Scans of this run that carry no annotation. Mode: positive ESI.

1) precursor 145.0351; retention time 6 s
large (above 50% of base peak): 84.9597 / 122.0191
medium (10-50%): 102.9701 / 120.9807
small (below 10%): 56.9652 / 97.0075 / 99.0441 / 121.9660 / 138.9917

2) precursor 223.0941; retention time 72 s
large (above 50% of base peak): 155.9747 / 177.9560 / 200.9722 / 223.0941
medium (10-50%): 70.0654 / 113.9634 / 132.9588 / 137.9639 / 156.9827
small (below 10%): 102.9481 / 141.9587 / 159.9694 / 174.9936 / 176.1672 / 176.9806 / 199.9961

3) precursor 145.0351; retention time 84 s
large (above 50% of base peak): 84.9597 / 122.0191
medium (10-50%): 102.9701 / 120.9807
small (below 10%): 56.9652 / 85.9630 / 97.0075 / 99.0440 / 121.9662 / 138.9913

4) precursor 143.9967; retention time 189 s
large (above 50% of base peak): 84.9597
medium (10-50%): 79.0180 / 88.0231 / 102.9701 / 120.9807 / 122.0191
small (below 10%): 56.9652 / 70.0128 / 97.0077 / 116.0016 / 120.0235 / 121.9661 / 134.0123 / 138.9914 / 143.9964

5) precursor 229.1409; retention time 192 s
large (above 50% of base peak): 72.0811 / 229.1411

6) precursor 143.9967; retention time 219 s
large (above 50% of base peak): 79.0180 / 84.9597 / 88.0231
medium (10-50%): 56.9652 / 102.9702 / 120.9808 / 122.0191
small (below 10%): 60.9580 / 70.0127 / 97.0076 / 97.0285 / 116.0021 / 120.0235 / 121.9660 / 134.0126 / 138.9915 / 143.9968

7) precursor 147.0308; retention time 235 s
large (above 50% of base peak): 124.0148
medium (10-50%): 64.9276 / 84.9598 / 97.0074 / 122.0192 / 123.9644 / 142.0253
small (below 10%): 53.9797 / 72.0363 / 83.0129 / 83.0493 / 88.9526 / 91.9249 / 91.9301 / 92.0184 / 102.9697 / 104.9075 / 120.9806 / 123.0224 / 147.0318

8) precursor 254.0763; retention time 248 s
large (above 50% of base peak): 133.0646 / 254.0766
medium (10-50%): 231.0606 / 236.0654
small (below 10%): 95.1006 / 98.9409 / 173.8640

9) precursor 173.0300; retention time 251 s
large (above 50% of base peak): 122.0191 / 150.0141
medium (10-50%): 99.0032 / 132.0036 / 148.9770
small (below 10%): 90.9031 / 125.9610 / 130.9664 / 149.9400

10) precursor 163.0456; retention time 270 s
large (above 50% of base peak): 139.9821 / 140.0297 / 163.0459
medium (10-50%): 84.9597 / 102.9701 / 105.0336 / 113.9638 / 116.9659 / 122.0192
small (below 10%): 72.9374 / 80.9452 / 90.9477 / 100.0246 / 118.0350 / 120.9811 / 130.0656 / 131.9738 / 132.0810 / 138.0342 / 140.9722 / 140.9823

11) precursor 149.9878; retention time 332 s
large (above 50% of base peak): 87.0041
medium (10-50%): 67.9353 / 86.0065 / 99.0033 / 105.0333 / 113.9635 / 122.0193 / 126.9719 / 128.0190 / 131.9741 / 140.9513 / 144.9823
small (below 10%): 77.9987 / 86.0257 / 95.0311 / 96.0095 / 100.0243 / 107.0858 / 118.0351 / 132.0036 / 140.0298 / 146.9744

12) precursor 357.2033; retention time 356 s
large (above 50% of base peak): 357.2036
medium (10-50%): 90.9765
small (below 10%): 59.0498 / 93.1072 / 158.8457 / 203.0292 / 249.9939 / 275.8361

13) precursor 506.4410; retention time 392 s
large (above 50% of base peak): 506.4410
medium (10-50%): 102.0912
small (below 10%): 54.7462 / 57.0705 / 65.3070 / 65.7171 / 101.7480 / 106.5403 / 278.5743

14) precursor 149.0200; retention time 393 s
large (above 50% of base peak): 67.9351 / 105.0335 / 126.9720 / 149.0233
medium (10-50%): 95.0308 / 121.0287 / 122.0196 / 140.9510 / 144.9823 / 146.9736
small (below 10%): 86.0257 / 100.8648 / 103.9557 / 106.0367 / 123.9643 / 140.0299

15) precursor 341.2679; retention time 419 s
large (above 50% of base peak): 341.2662
medium (10-50%): 67.0546 / 69.0702 / 81.0701 / 95.0855 / 153.1269 / 265.2524
small (below 10%): 57.0704 / 71.0857 / 83.0856 / 109.1012 / 123.1173 / 135.1170 / 141.1273 / 195.1890

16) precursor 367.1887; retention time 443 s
large (above 50% of base peak): 173.0106 / 174.9900 / 189.0058 / 303.1447 / 321.1573
medium (10-50%): 116.9717 / 116.9844 / 130.9998 / 145.0162 / 158.9955 / 177.0052 / 181.0514 / 191.0208 / 203.0216 / 339.1687
small (below 10%): 53.8927 / 344.1721

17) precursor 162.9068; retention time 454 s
large (above 50% of base peak): 105.0334
medium (10-50%): 113.9636 / 117.9796 / 122.0716 / 131.9742 / 132.0808

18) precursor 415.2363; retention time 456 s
large (above 50% of base peak): 313.2037 / 331.2146
medium (10-50%): 295.1943
small (below 10%): 50.9851 / 64.0511 / 90.9758 / 177.8810 / 286.2057 / 369.2318 / 400.3236 / 415.2346

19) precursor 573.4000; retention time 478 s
large (above 50% of base peak): 573.3970
medium (10-50%): 515.3920
small (below 10%): 60.8954 / 77.0024 / 91.9264 / 439.2948 / 566.1438

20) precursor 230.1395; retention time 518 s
large (above 50% of base peak): 165.9620 / 230.1408
medium (10-50%): 118.9492 / 121.9727 / 148.0868
small (below 10%): 50.9155 / 90.9759 / 119.9567 / 119.9749 / 120.9648 / 136.9600 / 184.8891 / 190.7980

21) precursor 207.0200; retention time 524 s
large (above 50% of base peak): 115.9640 / 133.9746
medium (10-50%): 184.0014
small (below 10%): 116.9721 / 148.0871 / 156.9911 / 165.1137 / 165.9911 / 166.0975

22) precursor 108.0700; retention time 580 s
large (above 50% of base peak): 108.0683
medium (10-50%): 67.0420 / 68.0497
small (below 10%): 81.0578 / 93.0440

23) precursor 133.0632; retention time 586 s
large (above 50% of base peak): 89.0019 / 98.0071
medium (10-50%): 90.0006 / 99.0061 / 117.9595 / 133.0635
small (below 10%): 65.0263 / 78.0330 / 86.0965 / 88.0044 / 92.0371 / 93.0445 / 97.0092 / 101.0114 / 112.0179 / 114.1444 / 118.9676 / 123.8792 / 124.8811

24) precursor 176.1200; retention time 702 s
large (above 50% of base peak): 176.1180
small (below 10%): 83.8980 / 84.0738 / 94.0649 / 134.0711 / 135.0790 / 135.0912 / 158.0713 / 159.0912

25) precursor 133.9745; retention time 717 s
large (above 50% of base peak): 90.0007 / 99.0059
medium (10-50%): 89.0020 / 91.0005 / 98.0072 / 100.0057 / 101.0111 / 117.9594 / 119.9572
small (below 10%): 64.9276 / 80.9953 / 84.9597 / 102.0102 / 108.0113 / 109.0114 / 110.0164 / 113.0166 / 118.9596 / 120.9656 / 121.9567 / 121.9662 / 123.9642

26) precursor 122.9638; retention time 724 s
large (above 50% of base peak): 79.0179
medium (10-50%): 56.9652 / 70.0128 / 88.0231

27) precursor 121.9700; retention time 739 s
large (above 50% of base peak): 79.0180 / 88.0231
medium (10-50%): 56.9652 / 70.0128 / 121.9661
small (below 10%): 62.9294 / 97.0074 / 97.0284

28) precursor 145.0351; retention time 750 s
large (above 50% of base peak): 84.9597 / 121.9661 / 122.0191
medium (10-50%): 102.9702 / 120.9808
small (below 10%): 56.9652 / 62.9294 / 85.9630 / 97.0074 / 99.0440 / 103.9556 / 116.9719 / 118.9673 / 126.9720 / 134.0122

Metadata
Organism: Homo sapiens
Acquired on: Q Exactive
Preparation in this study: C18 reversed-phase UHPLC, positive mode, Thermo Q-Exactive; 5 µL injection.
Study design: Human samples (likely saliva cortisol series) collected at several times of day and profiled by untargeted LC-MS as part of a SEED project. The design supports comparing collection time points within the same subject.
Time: 16:00
Method: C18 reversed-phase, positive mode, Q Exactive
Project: SEED - - part 1 Jan 2018
